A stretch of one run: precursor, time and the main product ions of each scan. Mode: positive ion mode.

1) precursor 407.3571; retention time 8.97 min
121.0997[59]; 133.0948[73]; 163.1312[22]; 177.1479[47]; 194.1204[59]; 203.1711[89]; 215.1385[46]; 215.1966[64]; 217.0060[59]; 217.1940[54]; 241.1524[79]; 242.1664[49]; 269.2065[57]; 337.0939[44]; 369.3469[37]; 374.2513[15]; 390.3030[47]; 391.3256[40]; 405.1612[54]; 405.3059[100]; 405.3632[53]

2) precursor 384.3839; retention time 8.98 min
107.0900[64]; 111.1173[55]; 122.0941[47]; 149.0579[41]; 156.1277[48]; 187.1276[39]; 266.2501[38]; 291.2282[68]; 296.1603[44]; 319.3384[59]; 329.2041[34]; 338.3465[100]; 356.3726[57]; 367.2608[36]; 367.3831[24]; 382.3804[58]; 382.4303[39]

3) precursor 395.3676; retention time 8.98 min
82.0721[70]; 95.0813[59]; 97.0625[58]; 97.0989[72]; 105.0463[45]; 107.0721[43]; 125.1364[84]; 133.0734[87]; 133.1058[59]; 143.0820[38]; 159.1140[68]; 171.0948[35]; 173.1333[34]; 180.1780[53]; 185.1075[35]; 185.1329[36]; 203.1814[41]; 207.2039[49]; 213.1367[34]; 221.2248[50]; 244.2122[41]; 255.1980[41]; 262.2280[37]; 277.9045[41]; 309.2691[38]; 312.2656[51]; 327.3023[44]; 333.1557[33]; 335.2999[33]; 337.0879[66]; 338.0912[60]; 353.3208[47]; 367.3252[40]; 377.3048[42]; 378.3879[47]; 393.3348[100]

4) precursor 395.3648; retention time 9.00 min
97.0984[7]; 105.0607[6]; 111.1220[9]; 125.1092[7]; 131.0786[7]; 133.0881[9]; 135.1191[15]; 145.0979[6]; 146.0704[9]; 146.1105[7]; 159.1091[14]; 159.1283[10]; 175.1521[6]; 178.1660[6]; 187.1472[17]; 188.1467[9]; 195.1244[7]; 210.1347[7]; 213.1525[8]; 215.1602[8]; 225.1464[6]; 227.1453[6]; 229.1687[7]; 241.1919[6]; 254.1617[7]; 275.2560[6]; 291.1980[7]; 315.3147[7]; 325.2249[7]; 337.1049[8]; 353.2339[6]; 353.3314[12]; 393.1046[6]; 393.2746[11]; 393.3128[21]; 395.3644[100]

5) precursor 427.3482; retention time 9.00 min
93.0593[24]; 133.0906[28]; 161.1363[15]; 163.1449[33]; 173.0956[20]; 175.1229[26]; 176.1553[23]; 177.1657[28]; 187.1313[18]; 193.1663[25]; 199.1336[16]; 205.1925[20]; 207.1703[49]; 217.1979[19]; 241.1890[20]; 243.1700[27]; 245.2251[23]; 257.2368[19]; 262.2050[26]; 266.2527[16]; 269.1829[21]; 269.2179[21]; 271.2317[20]; 273.2522[18]; 289.2258[27]; 329.2722[16]; 335.2387[19]; 339.3290[16]; 360.2618[20]; 383.3402[16]; 389.3279[19]; 409.3442[78]; 410.3247[16]; 411.3558[38]; 425.3040[29]; 425.3914[100]

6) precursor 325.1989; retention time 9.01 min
121.0955[5]; 127.1019[3]; 135.0709[8]; 157.0558[3]; 184.1406[7]; 193.1486[4]; 213.0748[11]; 225.1771[3]; 241.1900[6]; 269.1205[8]; 279.8997[4]; 282.0029[4]; 307.2117[6]; 307.2538[6]; 309.1697[6]; 322.9675[6]; 323.2660[3]; 325.1975[100]

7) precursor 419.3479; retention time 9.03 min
95.0821[13]; 125.0618[27]; 141.0561[20]; 153.0474[16]; 163.0701[14]; 168.0717[13]; 213.1638[18]; 239.1454[18]; 249.2214[12]; 321.7639[14]; 343.1318[13]; 403.3202[17]; 416.9682[4]; 417.3147[12]; 419.3462[100]

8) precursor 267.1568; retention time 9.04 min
197.1054[5]; 213.0750[2]; 249.1425[15]; 265.2408[7]; 267.1556[100]

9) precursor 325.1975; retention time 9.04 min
133.0940[23]; 176.1129[14]; 185.1337[14]; 199.1953[15]; 213.0595[10]; 230.1432[13]; 279.8833[13]; 305.2440[6]; 307.2049[10]; 307.2333[20]; 307.2643[11]; 323.2244[12]; 325.2012[100]

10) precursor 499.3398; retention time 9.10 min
117.0887[44]; 184.1093[49]; 217.1422[37]; 261.0980[36]; 290.1369[25]; 291.0982[31]; 300.2210[38]; 307.2210[36]; 333.2863[24]; 341.2163[27]; 355.3222[18]; 370.2750[31]; 407.3327[29]; 438.1590[17]; 463.3352[26]; 480.4240[24]; 496.3617[17]; 497.3162[30]; 497.3914[100]

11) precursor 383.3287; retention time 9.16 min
93.0683[4]; 95.0827[5]; 105.0717[7]; 145.1035[5]; 147.0977[3]; 153.0946[5]; 159.1092[6]; 161.0948[11]; 163.0742[5]; 163.1457[7]; 171.1062[6]; 175.0913[5]; 193.1794[4]; 202.1570[2]; 203.1422[3]; 215.1573[3]; 219.2053[5]; 247.1237[5]; 247.2298[14]; 255.1827[4]; 287.2126[4]; 313.2863[6]; 325.2841[4]; 338.3393[6]; 349.2390[5]; 379.9521[2]; 381.3601[6]; 383.3293[100]

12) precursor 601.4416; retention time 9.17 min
124.0873[4]; 155.9820[4]; 161.0712[5]; 165.0573[4]; 165.0871[4]; 199.1754[4]; 211.1347[4]; 226.1605[4]; 235.2355[5]; 261.0794[5]; 261.1009[4]; 262.0922[5]; 262.2584[4]; 272.0963[4]; 280.1019[7]; 315.1479[9]; 317.0962[6]; 317.1687[58]; 318.1695[17]; 319.1772[7]; 365.0670[5]; 365.1175[11]; 365.1487[10]; 409.3913[4]; 411.3141[20]; 411.3606[100]; 412.3281[10]; 412.3679[21]; 413.3684[10]; 424.3565[5]; 455.3203[6]; 503.3156[4]; 505.3192[4]; 598.4852[5]; 599.4626[9]; 601.4334[50]

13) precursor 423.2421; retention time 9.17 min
121.1065[18]; 179.1856[14]; 180.9475[21]; 180.9884[100]; 181.9998[10]; 182.0738[5]; 190.1561[9]; 198.9918[16]; 201.1520[18]; 203.1760[14]; 217.1834[12]; 228.1422[11]; 237.0188[16]; 237.0398[22]; 245.1795[10]; 257.1943[14]; 257.2380[14]; 257.9268[5]; 263.2226[5]; 271.2399[20]; 293.1137[4]; 311.1064[8]; 311.1318[10]; 313.1132[14]; 338.2507[7]; 338.3324[19]; 349.1517[15]; 365.3375[10]; 366.0495[12]; 366.1429[16]; 367.0988[12]; 367.1811[10]; 404.0508[7]; 407.2998[5]; 421.1751[10]; 421.3382[13]

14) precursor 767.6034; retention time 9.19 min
99.0810[3]; 101.0999[4]; 108.0880[3]; 115.0757[7]; 117.0887[6]; 141.0992[3]; 157.1146[3]; 159.1399[3]; 166.1109[3]; 173.1175[2]; 175.1315[6]; 178.1097[2]; 215.1624[3]; 233.1634[4]; 233.1848[3]; 255.0923[2]; 283.2469[2]; 291.2182[4]; 307.2692[3]; 331.1471[2]; 365.1237[3]; 389.2585[2]; 408.3744[2]; 411.3647[3]; 438.3362[2]; 469.3787[3]; 541.3353[2]; 583.8665[2]; 621.4299[3]; 655.4254[3]; 679.4303[3]; 737.5076[4]; 749.5879[2]; 765.4232[3]; 765.5871[12]; 767.5961[100]

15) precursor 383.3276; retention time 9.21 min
151.1443[15]; 161.0752[14]; 173.1219[17]; 191.1381[22]; 195.1104[23]; 247.2519[18]; 265.0205[17]; 271.1895[22]; 337.0511[17]; 338.2809[20]; 381.1006[22]; 381.3314[23]; 383.3279[100]

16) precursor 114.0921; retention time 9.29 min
114.0185[12]; 114.0437[14]; 114.0696[13]; 114.0920[100]

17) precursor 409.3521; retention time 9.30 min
135.1062[11]; 147.0874[13]; 163.1040[8]; 167.1037[9]; 173.0942[24]; 191.1875[12]; 203.1531[13]; 213.1443[13]; 217.1978[18]; 225.9606[6]; 226.0385[4]; 239.1099[12]; 304.8570[5]; 339.0882[9]; 366.2336[4]; 393.3476[12]; 407.2273[15]; 407.3665[10]; 409.3503[100]

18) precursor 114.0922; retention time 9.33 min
114.0099[23]; 114.0902[100]

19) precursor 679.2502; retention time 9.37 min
125.0670[2]; 175.1355[3]; 193.1115[2]; 214.1471[3]; 235.1657[2]; 283.2559[2]; 297.1919[3]; 321.1102[2]; 336.9562[3]; 337.1049[42]; 338.0404[2]; 338.1083[9]; 339.1148[2]; 365.1335[100]; 366.1337[18]; 367.1260[3]; 367.1477[3]; 393.2463[2]; 399.3170[3]; 441.3220[2]; 481.3971[2]; 495.2771[4]; 663.4718[2]; 676.5637[2]; 677.5260[30]

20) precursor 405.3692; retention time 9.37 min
94.0737[11]; 97.1054[12]; 112.0837[9]; 139.0737[13]; 157.0814[5]; 163.0598[12]; 163.0816[10]; 167.1111[15]; 173.1142[6]; 182.1320[11]; 195.1328[11]; 209.1517[12]; 223.1705[6]; 251.2193[10]; 293.2382[8]; 294.1872[6]; 308.2437[9]; 337.0826[15]; 350.1061[8]; 374.0102[4]; 383.9668[12]; 391.2936[9]; 403.2364[12]; 405.3713[100]

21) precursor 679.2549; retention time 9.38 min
139.0703[3]; 177.1475[3]; 219.1234[2]; 239.1711[3]; 240.1468[2]; 267.2599[3]; 284.2703[2]; 295.1588[2]; 299.0282[2]; 299.1301[3]; 301.1863[2]; 337.1030[71]; 338.1063[12]; 339.1177[5]; 365.1347[100]; 366.1345[36]; 367.0990[2]; 399.2916[4]; 421.3415[2]; 423.3212[2]; 641.5397[2]; 677.1008[3]; 677.3045[3]; 677.5438[20]

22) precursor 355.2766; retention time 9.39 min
220.0026[82]; 222.0581[100]; 306.1886[46]; 335.1748[62]; 336.2945[90]; 338.2844[87]; 353.3106[44]

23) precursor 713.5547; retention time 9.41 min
95.0831[4]; 99.0478[4]; 101.0673[4]; 115.0730[11]; 117.0908[24]; 118.0922[4]; 159.1372[5]; 166.0790[4]; 166.1288[4]; 173.1150[5]; 175.1159[9]; 175.1397[9]; 233.1780[13]; 291.2137[9]; 302.2069[5]; 331.2129[6]; 389.2439[6]; 390.2274[5]; 429.2090[4]; 429.2719[6]; 447.2940[12]; 448.2891[8]; 454.3367[4]; 464.3435[4]; 465.2972[5]; 465.3425[6]; 505.3195[7]; 506.3434[4]; 545.3670[10]; 563.3854[6]; 621.4197[4]; 679.4623[4]; 680.4457[5]; 710.5799[4]; 711.5488[5]; 713.5503[100]

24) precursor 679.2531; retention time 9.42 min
124.0862[5]; 231.1317[2]; 283.2422[3]; 283.2619[3]; 284.2403[2]; 285.2204[2]; 297.1693[2]; 337.1011[40]; 338.1026[6]; 339.1009[3]; 361.1989[2]; 365.1349[100]; 366.1373[22]; 367.1178[3]; 367.1456[3]; 379.2544[3]; 420.2307[2]; 659.5588[2]; 677.4562[2]; 677.5211[12]

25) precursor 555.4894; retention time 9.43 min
97.0636[12]; 97.0936[10]; 111.1151[9]; 112.1159[8]; 143.1142[9]; 175.1434[7]; 183.1344[8]; 185.1501[5]; 189.1564[8]; 197.1479[10]; 207.1858[5]; 221.2218[10]; 235.1982[9]; 245.2242[11]; 252.2684[6]; 253.1863[6]; 263.2381[16]; 265.2630[6]; 279.2329[7]; 281.1898[5]; 281.2125[6]; 281.2509[32]; 282.2479[17]; 283.2471[7]; 299.2202[8]; 299.2582[100]; 300.2738[17]; 310.2629[7]; 319.2679[8]; 365.3844[6]; 449.2193[6]; 537.4436[13]; 537.4779[19]; 538.5115[10]; 553.4083[9]; 553.4833[10]

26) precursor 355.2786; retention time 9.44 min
335.0761[10]; 337.2554[10]; 353.2746[4]; 353.3557[10]; 355.2772[100]

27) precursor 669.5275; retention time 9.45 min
159.1199[2]; 168.1416[1]; 171.0794[1]; 227.1527[1]; 227.2028[3]; 228.2140[1]; 233.1477[5]; 234.1302[1]; 243.1789[1]; 251.0882[1]; 264.2299[1]; 267.1162[1]; 270.1944[2]; 271.8688[1]; 299.1563[1]; 301.2129[1]; 306.7950[1]; 323.2650[1]; 326.1920[1]; 329.0829[1]; 355.2738[1]; 365.1422[3]; 366.1463[3]; 369.2171[2]; 369.2621[2]; 403.2407[1]; 409.2778[1]; 427.3177[1]; 464.1491[1]; 542.0708[1]; 612.4371[1]; 666.4974[2]; 666.5788[1]; 667.5231[4]; 667.5977[1]; 669.5298[100]

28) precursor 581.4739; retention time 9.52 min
97.1035[1]; 101.0769[1]; 111.1216[1]; 123.1196[1]; 125.1009[1]; 155.1078[1]; 166.1586[1]; 169.1200[1]; 173.1129[1]; 175.1062[1]; 183.1281[1]; 187.1311[1]; 199.1603[2]; 207.1714[1]; 245.2301[5]; 263.2314[3]; 279.2032[1]; 281.0095[1]; 281.2239[5]; 281.2494[6]; 282.2129[1]; 282.2543[3]; 292.1925[1]; 297.2461[1]; 299.2585[7]; 300.2663[2]; 301.2572[1]; 338.0885[1]; 340.1030[1]; 509.2929[1]; 509.3944[1]; 563.5146[2]; 564.4650[1]; 564.5198[1]; 578.4815[2]; 581.4737[100]

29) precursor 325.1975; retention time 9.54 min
95.0894[16]; 136.9642[19]; 193.0732[17]; 217.8756[9]; 249.1807[17]; 267.1642[18]; 309.1931[11]; 325.2007[100]

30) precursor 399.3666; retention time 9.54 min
95.0872[100]; 109.0654[70]; 132.0959[59]; 137.1276[98]; 174.9879[53]; 177.1221[75]; 198.0987[57]; 199.0396[49]; 199.1396[35]; 201.1327[74]; 205.1537[42]; 219.2137[54]; 229.1934[65]; 243.2194[59]; 247.2361[52]; 255.1978[63]; 273.1958[69]; 319.3050[67]; 333.7011[57]; 337.0677[44]; 337.1055[53]; 338.0995[54]; 382.3082[41]; 397.0816[62]; 397.2942[32]; 397.3402[84]; 397.3782[30]; 397.4183[73]

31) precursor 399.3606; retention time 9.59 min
86.1036[29]; 123.1139[13]; 135.1165[15]; 163.1452[16]; 173.1340[14]; 177.1186[17]; 217.1660[13]; 253.2042[10]; 259.1670[10]; 299.1634[18]; 303.3088[9]; 315.2624[10]; 329.3166[17]; 337.1028[24]; 338.1127[9]; 339.3329[13]; 396.3931[12]; 397.2636[12]; 397.2906[29]; 397.3924[10]; 399.3627[100]

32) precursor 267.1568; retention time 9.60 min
195.1609[7]; 239.1383[5]; 250.1474[12]; 267.1546[100]

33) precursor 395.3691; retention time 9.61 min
81.0683[42]; 91.0551[65]; 111.1201[32]; 133.0836[54]; 134.1053[45]; 147.1105[40]; 187.1499[58]; 201.1636[100]; 203.8762[20]; 207.2037[14]; 217.1951[28]; 225.0798[53]; 233.1651[42]; 261.1063[93]; 265.2505[78]; 335.2960[42]; 337.0985[75]; 338.3380[49]; 377.1071[21]; 377.3238[43]; 378.2385[37]

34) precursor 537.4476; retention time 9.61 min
113.0014[4]; 193.0704[4]; 193.1220[4]; 239.2217[3]; 281.2877[3]; 335.2184[4]; 337.0967[3]; 363.7811[3]; 411.3302[3]; 413.3129[3]; 423.2433[3]; 428.0901[2]; 438.3394[3]; 459.3308[3]; 475.3002[1]; 530.9487[1]; 532.1042[1]; 535.3998[3]; 537.4460[100]

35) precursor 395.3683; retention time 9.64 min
105.0712[23]; 107.0967[20]; 131.0728[30]; 138.1411[23]; 145.0781[17]; 159.1198[36]; 173.1328[22]; 187.1510[23]; 188.1563[22]; 203.0168[22]; 215.1566[12]; 248.2469[15]; 255.2057[32]; 261.1901[21]; 278.1995[24]; 287.2721[28]; 297.2665[21]; 301.2844[19]; 307.1566[5]; 326.3046[30]; 337.1079[74]; 338.0699[13]; 352.9583[15]; 377.2518[24]; 393.3212[14]; 395.3654[100]

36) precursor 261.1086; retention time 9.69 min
147.0805[100]; 202.8447[59]; 209.1432[59]; 241.1481[88]

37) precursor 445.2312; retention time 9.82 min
173.0169[20]; 179.0705[23]; 231.0439[9]; 233.0446[15]; 233.0806[9]; 239.0454[24]; 259.0133[17]; 259.0371[33]; 260.0441[11]; 267.1642[11]; 309.2036[17]; 315.0541[21]; 315.0803[18]; 333.1496[9]; 337.0789[11]; 389.1601[22]; 390.1064[13]; 390.1894[22]; 415.2029[10]; 443.3199[40]; 443.3915[12]; 445.2270[100]

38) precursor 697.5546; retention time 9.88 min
108.0297[3]; 175.1355[2]; 201.8015[2]; 219.0492[2]; 255.2469[3]; 263.2366[2]; 266.2422[2]; 267.1209[3]; 291.2258[3]; 297.2481[3]; 300.2404[3]; 311.0065[4]; 322.2223[3]; 323.0094[3]; 323.2348[2]; 336.9937[2]; 337.1042[3]; 353.0562[2]; 370.9154[2]; 383.1516[2]; 391.2006[3]; 445.0123[2]; 469.2903[3]; 469.3581[2]; 566.0950[2]; 621.8505[2]; 635.4932[3]; 641.4468[3]; 657.5755[3]; 661.5825[2]; 680.5008[3]; 692.4828[2]; 694.5252[2]; 695.4679[3]; 695.5454[9]; 697.5566[100]

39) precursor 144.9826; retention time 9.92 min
121.9136[7]; 121.9664[50]; 122.1369[4]; 123.9677[10]; 144.9808[100]

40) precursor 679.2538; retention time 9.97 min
337.0259[4]; 337.1055[52]; 338.1090[9]; 365.1347[100]; 366.1353[15]; 367.1535[4]

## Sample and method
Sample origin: Homo sapiens
Acquired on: maXis
Study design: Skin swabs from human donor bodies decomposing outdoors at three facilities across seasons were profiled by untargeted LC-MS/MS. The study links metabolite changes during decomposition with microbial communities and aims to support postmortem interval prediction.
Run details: extract: 80% methanol; clinical group: deceased; treatment: decomposition of donor body outdoors; material: skin swab; method: reverse phase C18, positive ESI, maXis II
Project: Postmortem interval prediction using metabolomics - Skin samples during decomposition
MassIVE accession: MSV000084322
